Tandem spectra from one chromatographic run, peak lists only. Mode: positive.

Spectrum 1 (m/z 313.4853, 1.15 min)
m/z                 relative abundance
296.243             100
267.173             50
172.209             48
296.038             39
297.219             38
237.118             37
151.023             37
202.866             37
239.014             33
271.022             32
137.064             30
276.054             30
192.084             28
295.053             27
308.960             26
278.009             26
190.953             25
257.042             25
269.826             25
245.144             22
113.113             18
178.084             18
286.218             18
111.084             13
212.990             13
117.147             12
171.834             12
290.334             12
108.984             11
303.959             11
228.083             11
199.083             10
257.233             9
145.052             9
227.081             9

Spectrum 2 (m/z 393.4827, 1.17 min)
m/z                 relative abundance
268.180             100
375.257             48
269.041             38
376.349             31
335.147             30
377.326             28
323.139             23
269.248             21
251.114             18
372.847             17
211.110             15
309.180             15
371.030             13
267.197             13
197.022             12
330.872             12
333.190             12
194.997             12
173.148             11
148.995             11
336.117             11
346.021             11
199.015             10
214.928             10
374.912             10
305.053             9
374.331             9
157.928             9
290.991             9
174.144             8
391.925             8
248.934             8
167.985             8
239.168             8
371.296             8
349.056             8

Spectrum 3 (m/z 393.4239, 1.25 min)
m/z                 relative abundance
268.096             100
335.114             49
269.140             42
376.073             33
377.283             33
375.126             25
239.083             22
148.957             18
371.658             17
253.053             15
390.323             15
377.043             14
268.242             14
251.204             13
336.168             13
333.136             13
370.415             12
334.277             11
348.077             11
323.022             11
250.932             10
376.360             10
223.128             9
267.109             9
322.154             9
150.010             9
270.208             8
311.051             8
225.163             8
337.175             8
352.028             8
199.010             8
341.928             8
255.171             8
206.085             7
390.701             7

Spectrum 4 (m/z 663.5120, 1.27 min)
m/z                 relative abundance
607.380             100
551.250             89
552.246             46
608.229             44
495.155             33
496.204             18
606.867             13
334.164             12
654.351             11
551.407             11
549.195             10
616.663             9
346.928             8
335.103             8
630.283             7
609.351             7
332.156             7
449.178             7
382.059             7
615.493             6
608.450             6
599.048             6
599.994             5
582.143             5
581.772             5
497.053             5
644.329             5
643.980             5
632.251             5
585.897             5
337.058             5
618.211             5
617.700             5
380.077             5
648.275             5
569.959             5

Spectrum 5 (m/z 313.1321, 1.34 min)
m/z                 relative abundance
293.142             100
295.164             92
296.327             71
293.944             63
141.022             58
257.122             54
266.079             45
282.867             42
219.115             36
177.105             34
267.803             34
308.216             33
279.048             32
237.147             31
227.084             30
267.193             27
243.159             27
239.239             26
208.902             26
231.959             25
252.022             25
228.991             25
291.209             25
291.990             24
253.039             24
251.274             23
190.928             22
239.055             22
172.209             22
233.115             21
133.002             19
265.210             19
145.070             18
109.055             18
173.959             18
277.145             17

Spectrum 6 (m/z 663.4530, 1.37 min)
m/z                 relative abundance
607.270             100
551.267             75
495.176             36
552.288             32
496.220             28
608.397             23
607.534             14
609.326             10
608.141             8
332.127             8
644.242             7
653.491             6
441.960             6
615.978             6
334.076             5
449.056             5
641.793             5
615.609             5
380.104             5
616.678             5
627.888             4
553.882             4
646.224             4
611.460             4
603.616             4
509.053             4
551.892             4
632.178             4
613.647             4
602.928             4
209.897             4
552.464             4
608.500             4
592.303             4
618.106             4
648.340             4

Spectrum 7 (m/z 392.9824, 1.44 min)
m/z                 relative abundance
268.150             100
267.054             57
375.274             48
269.209             42
148.983             41
251.147             32
348.907             27
334.059             26
278.914             25
279.189             24
377.170             24
227.974             18
241.148             17
239.023             17
270.111             16
390.687             16
332.031             16
376.196             16
374.209             15
335.253             15
388.180             15
281.200             15
371.245             15
309.133             14
372.896             14
195.005             14
370.351             13
322.209             13
352.118             13
198.980             12
376.959             12
364.128             12
323.089             11
155.053             11
236.147             11
112.939             11

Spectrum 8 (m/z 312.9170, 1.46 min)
m/z                 relative abundance
295.285             100
295.113             85
294.712             73
267.081             71
253.115             64
239.053             63
293.276             62
137.100             61
257.149             61
294.281             56
218.178             55
123.141             52
296.286             52
113.117             52
255.095             47
295.977             46
257.803             45
293.031             38
294.034             37
108.917             37
194.240             37
227.165             34
262.933             34
141.049             33
197.867             31
205.084             30
268.179             30
121.159             27
125.053             25
239.287             23
293.741             23
215.174             23
154.992             23
292.811             23
270.772             22
171.083             22

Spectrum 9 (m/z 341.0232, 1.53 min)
m/z                 relative abundance
322.247             100
231.928             69
279.106             68
324.045             55
219.022             55
222.836             53
304.339             52
247.209             51
323.077             49
283.240             49
265.170             49
164.035             44
305.244             42
269.206             41
315.713             37
121.064             35
324.980             34
337.057             33
116.084             32
109.116             32
322.665             29
297.084             28
193.084             28
276.304             28
305.059             27
156.088             27
177.084             27
323.283             26
226.938             26
303.974             24
111.147             23
311.204             22
150.059             22
161.068             22
133.018             21
332.740             21

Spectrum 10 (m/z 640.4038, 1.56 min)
m/z                 relative abundance
196.040             100
527.212             47
310.080             46
579.978             37
214.079             27
576.318             25
620.927             24
549.334             23
595.839             23
599.580             22
616.772             21
494.056             21
630.003             20
427.120             20
544.679             19
617.414             19
533.803             18
576.888             17
197.160             17
589.178             17
374.367             16
623.394             15
616.091             15
564.946             15
604.835             15
504.303             14
538.561             14
610.772             13
469.960             13
591.336             12
614.307             12
621.087             12
215.061             12
612.241             12
282.241             11
596.459             11

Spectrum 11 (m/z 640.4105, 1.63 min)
m/z                 relative abundance
196.113             100
527.263             58
214.125             53
620.854             49
594.783             32
544.209             29
521.835             28
310.240             26
427.268             24
277.992             22
593.724             22
631.257             21
603.147             21
611.781             20
613.183             19
582.810             19
622.943             19
575.834             19
576.268             19
636.335             19
579.994             18
252.054             18
413.115             18
633.869             15
549.180             15
228.272             14
635.911             14
622.092             14
551.781             13
558.147             13
471.022             13
600.016             13
553.084             13
422.080             13
638.433             12
358.212             12

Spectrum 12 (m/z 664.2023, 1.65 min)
m/z                 relative abundance
607.333             100
551.268             71
608.331             33
552.246             27
495.161             25
609.003             14
496.264             13
552.448             10
618.837             9
646.186             9
609.250             8
553.103             8
633.648             8
497.121             7
573.891             7
603.278             7
334.126             6
336.015             6
569.334             6
553.993             5
496.465             5
593.804             5
492.744             5
624.747             5
289.080             5
650.526             5
629.324             5
617.415             5
552.748             4
553.329             4
604.919             4
544.870             4
456.178             4
497.279             4
617.178             4
641.022             4

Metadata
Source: Fungi
Acquired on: amaZon X
Preparation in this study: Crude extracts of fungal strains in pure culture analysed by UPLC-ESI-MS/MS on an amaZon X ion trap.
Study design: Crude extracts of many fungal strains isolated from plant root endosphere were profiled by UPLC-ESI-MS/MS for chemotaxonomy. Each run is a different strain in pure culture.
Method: UPLC-ESI-MS/MS, amaZon X
Material: crude extract of pure fungal culture
Setting: root endosphere isolate
Dataset: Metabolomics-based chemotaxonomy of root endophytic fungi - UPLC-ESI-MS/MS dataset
